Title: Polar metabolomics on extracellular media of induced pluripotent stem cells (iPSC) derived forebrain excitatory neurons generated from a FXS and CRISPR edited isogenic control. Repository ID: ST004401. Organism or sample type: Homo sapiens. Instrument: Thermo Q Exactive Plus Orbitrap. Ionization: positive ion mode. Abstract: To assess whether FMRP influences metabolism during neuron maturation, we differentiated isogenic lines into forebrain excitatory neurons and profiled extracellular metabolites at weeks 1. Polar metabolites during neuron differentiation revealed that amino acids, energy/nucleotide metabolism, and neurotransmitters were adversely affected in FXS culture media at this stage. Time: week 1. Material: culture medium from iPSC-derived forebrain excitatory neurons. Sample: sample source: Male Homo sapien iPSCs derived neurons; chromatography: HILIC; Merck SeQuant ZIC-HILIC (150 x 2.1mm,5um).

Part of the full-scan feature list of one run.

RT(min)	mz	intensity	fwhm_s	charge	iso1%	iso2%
7.68	444.056	6.7e4	10	-	-	-
7.68	717.060	4.7e4	9	-	-	-
7.68	501.053	4.6e4	9	-	-	-
7.68	285.047	4.2e4	10	-	-	-
7.71	158.981	1.0e5	22	-	-	-
7.71	338.050	8.7e4	13	-	-	-
7.71	499.057	7.0e4	13	-	-	-
7.71	715.063	6.7e4	12	-	-	-
7.71	147.065	5.4e4	9	-	-	-
7.71	173.916	4.3e4	19	-	-	-
7.71	167.082	4.2e4	43	-	-	-
7.71	151.061	3.3e4	16	-	-	-
7.73	246.097	1.2e5	16	-	-	-
7.73	158.118	8.2e4	76	-	-	-
7.73	240.142	7.5e4	46	-	-	-
7.73	116.067	5.9e4	10	-	-	-
7.73	134.081	5.2e4	43	-	-	-
7.73	184.030	4.6e4	20	-	-	-
7.73	448.050	4.6e4	9	-	-	-
7.73	167.154	3.5e4	13	-	-	-
7.73	83.050	3.2e4	20	-	-	-
7.76	252.108	4.7e5	10	1	10	-
7.76	162.076	3.2e5	17	-	-	-
7.76	158.154	1.9e5	56	-	-	-
7.76	207.107	1.0e5	110	-	-	-
7.76	234.097	9.1e4	16	-	-	-
7.76	137.046	6.4e4	26	-	-	-
7.76	141.006	6.1e4	25	-	-	-
7.76	186.076	5.4e4	10	-	-	-
7.76	129.074	5.3e4	43	-	-	-
7.76	220.097	4.6e4	19	-	-	-
7.76	159.092	4.3e4	9	-	-	-
7.76	131.060	4.0e4	30	-	-	-
7.76	297.159	4.0e4	19	-	-	-
7.78	101.108	2.3e5	89	-	-	-
7.78	347.094	1.6e5	13	-	-	-
7.78	161.096	9.6e4	53	-	-	-
7.78	252.144	7.9e4	110	-	-	-
7.78	185.128	6.4e4	58	-	-	-
7.78	152.057	5.0e4	26	-	-	-
7.78	178.098	4.8e4	16	-	-	-
7.78	369.076	4.2e4	6	-	-	-
7.78	184.133	3.6e4	17	-	-	-
7.81	144.066	4.8e5	84	-	-	-
7.81	326.082	2.0e5	9	-	-	-
7.81	137.059	6.4e4	26	-	-	-
7.81	142.098	5.1e4	35	-	-	-
7.81	166.123	4.9e4	20	-	-	-
7.81	108.064	3.5e4	13	-	-	-
7.81	142.061	2.6e4	12	-	-	-
7.83	274.089	2.1e5	10	-	-	-
7.83	120.056	1.8e5	22	-	-	-
7.83	122.097	1.2e5	82	-	-	-
7.83	174.087	5.5e4	14	-	-	-
7.83	515.188	4.9e4	7	-	-	-
7.83	279.093	4.8e4	36	-	-	-
7.83	254.175	4.3e4	13	-	-	-
7.83	129.139	3.7e4	7	-	-	-
7.85	299.052	2.3e5	20	-	-	-
7.85	247.140	1.4e5	12	-	-	-
7.85	137.082	8.9e4	36	-	-	-
7.85	154.123	5.2e4	43	-	-	-
7.85	169.142	4.5e4	19	-	-	-
7.85	175.098	3.8e4	28	-	-	-
7.88	198.043	1.4e5	14	-	-	-
7.88	102.051	1.0e5	6	-	-	-
7.88	440.093	8.5e4	20	-	-	-
7.88	181.097	5.0e4	35	-	-	-
7.90	198.080	1.3e5	29	-	-	-
7.90	212.109	7.8e4	25	-	-	-
7.90	320.074	6.4e4	13	-	-	-
7.93	120.081	4.7e5	9	-	-	-
7.93	195.080	3.2e5	9	-	-	-
7.93	120.052	3.0e5	7	-	-	-
7.93	120.078	2.4e5	6	-	-	-
7.93	424.115	1.8e5	16	1	23	-
7.93	213.094	1.6e5	40	-	-	-
7.93	120.023	1.4e5	14	-	-	-
7.93	274.071	1.0e5	17	-	-	-
7.93	102.045	9.5e4	9	-	-	-
7.93	144.993	7.5e4	26	-	-	-
7.93	192.102	5.6e4	43	-	-	-
7.93	130.098	5.3e4	16	-	-	-
7.93	418.111	5.3e4	9	-	-	-
7.93	438.079	5.3e4	9	-	-	-
7.95	217.062	4.3e5	12	-	-	-
7.95	230.045	3.9e5	16	-	-	-
7.95	222.116	3.2e5	16	-	-	-
7.95	396.129	3.1e5	13	-	-	-
7.95	190.107	2.8e5	68	-	-	-
7.95	161.092	2.5e5	16	-	-	-
7.95	402.133	1.7e5	14	1	23	-
7.95	142.048	1.7e5	13	-	-	-
7.95	391.101	1.4e5	13	-	-	-
7.95	176.092	1.3e5	22	-	-	-
7.95	75.058	1.3e5	10	-	-	-
7.95	223.075	1.2e5	22	-	-	-
7.95	277.062	1.2e5	13	-	-	-
7.95	89.108	1.0e5	82	-	-	-
7.95	189.018	1.0e5	16	-	-	-
7.95	358.197	1.0e5	14	-	-	-
7.95	233.044	9.9e4	16	-	-	-
7.95	272.999	9.6e4	10	-	-	-
7.95	416.097	8.3e4	7	-	-	-
7.95	85.029	8.0e4	13	-	-	-
7.95	559.138	7.5e4	12	-	-	-
7.95	353.122	7.5e4	16	-	-	-
7.95	555.129	5.9e4	7	-	-	-
7.97	214.067	4.7e5	16	-	-	-
7.97	380.151	3.8e5	14	1	27	-
7.97	124.079	3.7e5	13	-	-	-
7.97	98.060	3.4e5	20	-	-	-
7.97	251.017	1.9e5	11	-	-	-
7.97	305.069	1.8e5	23	-	-	-
7.97	180.062	1.5e5	20	-	-	-
7.97	414.101	1.4e5	13	-	-	-
7.97	139.988	1.4e5	13	-	-	-
7.97	436.083	1.4e5	10	-	-	-
7.97	103.052	1.2e5	13	-	-	-
7.97	173.041	1.2e5	16	-	-	-
7.97	283.075	1.2e5	19	-	-	-
7.97	317.025	1.1e5	16	-	-	-
7.97	261.121	1.1e5	19	-	-	-
7.97	295.043	8.4e4	11	-	-	-
7.97	112.076	8.4e4	40	-	-	-
7.97	106.069	8.2e4	10	-	-	-
7.97	186.160	7.5e4	32	-	-	-
7.97	472.178	5.7e4	14	-	-	-
7.97	175.119	5.6e4	24	-	-	-
7.97	154.053	5.3e4	25	-	-	-
8.00	219.134	2.2e5	9	-	-	-
8.00	214.012	1.8e5	16	-	-	-
8.00	251.054	1.7e5	32	-	-	-
8.00	257.147	1.4e5	13	-	-	-
8.00	206.991	1.2e5	11	-	-	-
8.00	253.012	1.1e5	9	-	-	-
8.00	458.065	1.1e5	9	-	-	-
8.00	217.067	8.8e4	14	-	-	-
8.00	537.156	8.3e4	13	-	-	-
8.00	277.070	8.3e4	14	-	-	-
8.00	330.096	8.1e4	13	-	-	-
8.00	318.097	7.9e4	11	-	-	-
8.00	502.276	7.2e4	10	-	-	-
8.00	118.075	7.1e4	26	-	-	-
8.00	235.075	6.3e4	30	-	-	-
8.00	319.021	5.9e4	7	-	-	-
8.02	156.042	4.1e5	30	-	-	-
8.02	190.051	3.0e5	23	-	-	-
8.02	120.073	2.2e5	14	-	-	-
8.02	319.093	1.8e5	11	-	-	-
8.02	279.170	1.7e5	14	-	-	-
8.02	102.060	1.5e5	11	-	-	-
8.02	235.180	1.5e5	9	-	-	-
8.02	196.039	1.1e5	19	-	-	-
8.02	77.071	1.1e5	13	-	-	-
8.02	160.097	1.0e5	29	-	-	-
8.02	120.091	1.0e5	32	-	-	-
8.02	204.066	9.6e4	19	-	-	-
8.02	167.089	9.4e4	24	-	-	-
8.02	261.093	8.7e4	7	-	-	-
8.02	245.056	8.5e4	17	-	-	-
8.02	76.040	8.3e4	10	-	-	-
8.02	154.049	7.6e4	22	-	-	-
8.02	170.065	6.3e4	14	-	-	-
8.02	210.197	6.3e4	17	-	-	-
8.02	288.192	6.0e4	29	-	-	-
8.02	141.983	5.9e4	13	-	-	-
8.02	418.098	5.7e4	14	-	-	-
8.04	120.071	4.2e5	14	-	-	-
8.04	375.117	2.8e5	14	-	-	-
8.04	202.107	2.3e5	19	-	-	-
8.04	74.058	1.9e5	7	-	-	-
8.04	193.095	1.8e5	19	-	-	-
8.04	228.086	1.8e5	16	-	-	-
8.04	118.082	1.4e5	9	-	-	-
8.04	182.085	1.3e5	26	-	-	-
8.04	153.102	1.2e5	33	-	-	-
8.04	120.075	1.2e5	16	-	-	-
8.04	405.199	9.6e4	39	-	-	-
8.04	216.007	9.1e4	10	-	-	-
8.04	275.103	7.7e4	24	-	-	-
8.04	156.102	6.7e4	36	-	-	-
8.04	170.092	6.0e4	16	-	-	-
8.04	209.128	5.5e4	23	-	-	-
8.04	494.074	5.4e4	7	-	-	-
8.04	314.084	5.4e4	10	-	-	-
8.04	103.054	4.2e4	20	-	-	-
8.07	392.151	1.6e5	7	-	-	-
8.07	244.098	1.0e5	26	-	-	-
8.07	343.153	6.5e4	6	-	-	-
8.07	289.023	6.3e4	13	-	-	-
8.07	168.102	6.1e4	37	-	-	-
8.09	112.087	4.8e5	58	-	-	-
8.09	156.082	4.5e5	22	-	-	-
8.09	110.060	2.2e5	16	-	-	-
8.09	252.048	1.7e5	29	-	-	-
8.09	110.075	1.6e5	20	-	-	-
8.09	110.067	1.5e5	7	-	-	-
8.09	414.132	9.1e4	10	-	-	-
8.09	156.063	8.2e4	11	-	-	-
8.09	174.112	6.8e4	66	-	-	-
8.09	217.170	6.2e4	24	-	-	-
8.09	170.129	6.0e4	30	-	-	-
8.09	286.071	5.9e4	7	-	-	-
8.09	530.087	5.7e4	12	-	-	-
8.12	156.096	2.0e5	10	-	-	-
8.12	110.075	1.9e5	27	-	-	-
8.12	156.059	1.7e5	7	-	-	-
8.12	287.028	1.6e5	13	-	-	-
8.12	198.087	1.5e5	17	-	-	-
8.12	178.071	1.2e5	26	-	-	-
8.12	353.036	1.1e5	13	-	-	-
8.12	139.050	1.0e5	58	-	-	-
8.12	400.244	8.4e4	78	-	-	-
8.12	110.077	7.4e4	13	-	-	-
8.12	300.119	6.1e4	13	-	-	-
8.12	230.102	5.9e4	12	-	-	-
8.12	171.145	5.0e4	10	-	-	-
8.14	184.097	2.2e5	24	-	-	-
8.14	126.091	1.4e5	30	-	-	-
8.14	154.098	1.1e5	55	-	-	-
8.14	169.097	9.7e4	69	-	-	-
8.14	131.082	8.2e4	19	-	-	-
8.14	461.138	7.1e4	20	-	-	-
8.14	166.064	4.6e4	9	-	-	-
8.16	445.164	4.5e5	27	1	20	-
8.16	114.066	4.2e5	16	-	-	-
8.16	94.062	1.7e5	12	-	-	-
8.16	296.066	1.4e5	6	-	-	-
8.16	148.097	1.4e5	85	-	-	-
8.16	124.041	1.3e5	27	-	-	-
8.16	133.074	1.2e5	13	-	-	-
8.16	411.128	1.1e5	16	-	-	-
8.16	91.054	9.2e4	10	-	-	-
8.16	184.060	8.5e4	19	-	-	-
8.16	331.054	8.4e4	13	-	-	-
8.16	113.091	5.8e4	17	-	-	-
8.16	491.180	5.1e4	9	-	-	-
8.16	284.197	4.5e4	12	-	-	-
8.16	183.149	4.5e4	7	-	-	-
8.16	184.181	4.3e4	35	-	-	-
8.19	200.041	2.9e5	16	-	-	-
8.19	390.045	2.1e5	13	-	-	-
8.19	194.033	1.4e5	17	-	-	-
8.19	301.044	1.1e5	9	-	-	-
8.19	179.056	8.0e4	17	-	-	-
8.19	136.048	6.1e4	13	-	-	-
8.19	343.054	6.1e4	6	-	-	-
8.21	138.103	3.4e5	37	-	-	-
8.21	319.133	9.7e4	30	-	-	-
8.21	368.063	9.1e4	13	-	-	-
8.21	222.112	8.8e4	80	-	-	-
8.21	140.002	5.9e4	13	-	-	-
8.21	405.021	5.3e4	14	-	-	-
8.21	177.102	4.3e4	10	-	-	-
8.21	428.275	4.3e4	9	-	-	-
8.24	391.042	3.0e5	14	-	-	-
8.24	111.069	2.7e5	20	-	-	-
8.24	182.092	2.4e5	36	-	-	-
8.24	110.068	1.7e5	32	-	-	-
8.24	138.066	1.5e5	68	-	-	-
8.24	600.135	1.3e5	16	1	61	52
8.24	165.051	9.8e4	19	-	-	-
8.24	254.021	8.0e4	30	-	-	-
8.24	154.050	8.0e4	13	-	-	-
8.24	156.014	7.8e4	20	-	-	-
8.24	566.099	7.6e4	7	-	-	-
8.24	355.097	7.5e4	7	-	-	-
8.24	194.077	7.3e4	9	-	-	-
8.24	124.076	7.2e4	16	-	-	-
8.24	101.060	4.1e4	14	-	-	-
8.26	144.982	3.8e5	87	-	-	-
8.26	212.104	2.9e5	30	-	-	-
8.26	331.111	2.5e5	13	-	-	-
8.26	216.066	2.3e5	30	-	-	-
8.26	82.053	2.2e5	55	-	-	-
8.26	166.097	1.9e5	42	-	-	-
8.26	156.067	1.6e5	23	-	-	-
8.26	154.087	1.6e5	13	-	-	-
8.26	198.076	1.4e5	24	-	-	-
8.26	158.083	1.2e5	27	-	-	-
8.26	232.040	1.1e5	29	-	-	-
8.26	184.079	1.1e5	14	-	-	-
8.26	348.070	1.0e5	20	-	-	-
8.26	195.113	8.6e4	72	-	-	-
8.26	111.044	8.0e4	33	-	-	-
8.26	140.071	7.3e4	69	-	-	-
8.26	158.986	6.8e4	26	-	-	-
8.26	220.040	6.7e4	96	-	-	-
8.26	123.092	6.7e4	40	-	-	-
8.28	128.071	3.9e5	45	-	-	-
8.28	158.081	3.8e5	59	-	-	-
8.28	253.023	2.2e5	42	-	-	-
8.28	202.097	2.1e5	9	-	-	-
8.28	156.087	1.8e5	13	-	-	-
8.28	150.103	1.1e5	40	-	-	-
8.28	156.139	9.9e4	23	-	-	-
8.28	147.065	8.6e4	10	-	-	-
8.28	128.082	7.3e4	132	-	-	-
8.28	340.111	7.0e4	19	-	-	-
8.28	168.066	6.9e4	33	-	-	-
8.28	167.093	4.8e4	10	-	-	-
8.31	110.060	3.6e5	42	-	-	-
8.31	402.128	2.4e5	13	-	-	-
8.31	134.071	2.3e5	52	-	-	-
8.31	204.087	1.9e5	16	-	-	-
8.31	115.088	1.6e5	35	-	-	-
8.31	557.099	1.4e5	13	-	-	-
8.31	162.103	1.1e5	20	-	-	-
8.31	238.118	1.1e5	12	-	-	-
8.31	198.080	9.9e4	30	-	-	-
8.31	165.102	9.6e4	33	-	-	-
8.31	255.018	9.4e4	36	-	-	-
8.31	130.062	9.0e4	16	-	-	-
8.31	147.091	8.9e4	13	-	-	-
8.31	239.113	8.0e4	25	-	-	-
8.31	164.082	7.9e4	17	-	-	-
8.31	149.071	7.6e4	14	-	-	-
8.31	382.042	7.3e4	16	-	-	-
8.31	559.094	7.0e4	12	-	-	-
8.31	200.066	6.9e4	19	-	-	-
8.31	365.087	6.7e4	9	-	-	-
8.31	340.092	6.4e4	17	-	-	-
8.31	146.165	6.0e4	97	-	-	-
8.33	315.115	2.5e5	12	-	-	-
8.33	369.061	2.4e5	23	-	-	-
8.33	337.096	1.9e5	12	-	-	-
8.33	130.037	1.8e5	7	-	-	-
8.33	130.064	1.8e5	6	-	-	-
8.33	156.059	1.7e5	7	-	-	-
8.33	147.061	1.6e5	7	-	-	-
8.33	346.097	1.2e5	9	-	-	-
8.33	226.050	1.1e5	16	-	-	-
8.33	118.082	1.0e5	17	-	-	-
8.33	88.113	9.6e4	79	-	-	-
8.33	110.083	6.5e4	17	-	-	-
8.33	129.055	5.4e4	23	-	-	-
8.33	130.001	5.0e4	13	-	-	-
8.36	156.071	4.8e5	14	-	-	-
8.36	142.123	3.9e5	19	-	-	-
8.36	367.164	2.3e5	26	-	-	-
8.36	331.092	2.0e5	10	-	-	-
8.36	380.047	1.9e5	14	-	-	-
8.36	185.032	1.8e5	13	-	-	-
8.36	324.115	1.4e5	16	-	-	-
8.36	210.072	1.3e5	14	-	-	-
8.36	353.074	9.7e4	9	-	-	-
8.36	197.056	7.5e4	14	-	-	-
8.36	124.044	5.4e4	14	-	-	-
8.36	105.111	5.3e4	19	-	-	-
8.38	157.083	1.6e5	9	-	-	-
8.38	112.040	1.3e5	14	-	-	-
8.38	359.091	1.2e5	14	-	-	-
8.38	186.076	1.0e5	16	-	-	-
8.38	360.061	9.6e4	13	-	-	-
8.38	168.113	9.6e4	23	-	-	-
8.38	160.152	9.5e4	23	-	-	-
8.38	94.066	9.0e4	27	-	-	-
8.38	162.076	8.5e4	12	-	-	-
8.38	146.060	7.3e4	19	-	-	-
8.38	170.129	6.3e4	43	-	-	-
8.40	209.033	3.3e5	51	-	-	-
8.40	80.050	2.3e5	23	-	-	-
8.40	79.042	2.0e5	24	-	-	-
8.40	85.042	9.8e4	16	-	-	-
8.40	96.064	7.8e4	74	-	-	-
8.40	164.070	5.9e4	42	-	-	-
8.40	187.108	5.2e4	32	-	-	-
8.40	722.163	5.1e4	9	-	-	-
8.43	147.081	4.5e5	14	-	-	-
8.43	130.054	3.4e5	9	-	-	-
8.43	130.098	1.1e5	17	-	-	-
8.43	147.134	9.4e4	14	-	-	-
8.43	82.066	8.2e4	55	-	-	-
8.43	178.097	7.8e4	42	-	-	-
8.43	106.053	6.1e4	30	-	-	-
8.43	124.076	5.8e4	57	-	-	-
8.43	582.273	5.6e4	41	-	-	-
8.43	679.212	5.2e4	7	-	-	-
8.45	147.084	2.0e5	14	-	-	-
8.45	130.057	1.9e5	14	-	-	-
8.45	146.092	1.8e5	14	-	-	-
8.45	358.065	1.7e5	16	-	-	-
8.45	511.162	1.5e5	12	-	-	-
8.45	211.029	1.5e5	37	-	-	-
8.45	290.084	1.4e5	17	-	-	-
8.45	527.140	1.3e5	13	-	-	-
8.45	155.042	5.9e4	16	-	-	-
8.45	94.049	5.4e4	9	-	-	-
8.45	173.092	5.1e4	22	-	-	-
8.45	166.134	4.5e4	22	-	-	-
8.48	533.156	2.3e5	13	-	-	-
8.48	126.022	1.2e5	17	-	-	-
8.48	382.082	1.2e5	19	-	-	-
8.48	177.025	8.9e4	19	-	-	-
8.48	180.044	6.6e4	17	-	-	-
8.48	175.144	6.4e4	22	-	-	-
8.48	132.105	5.8e4	19	-	-	-
8.48	212.128	5.7e4	26	-	-	-
8.48	167.093	5.6e4	7	-	-	-
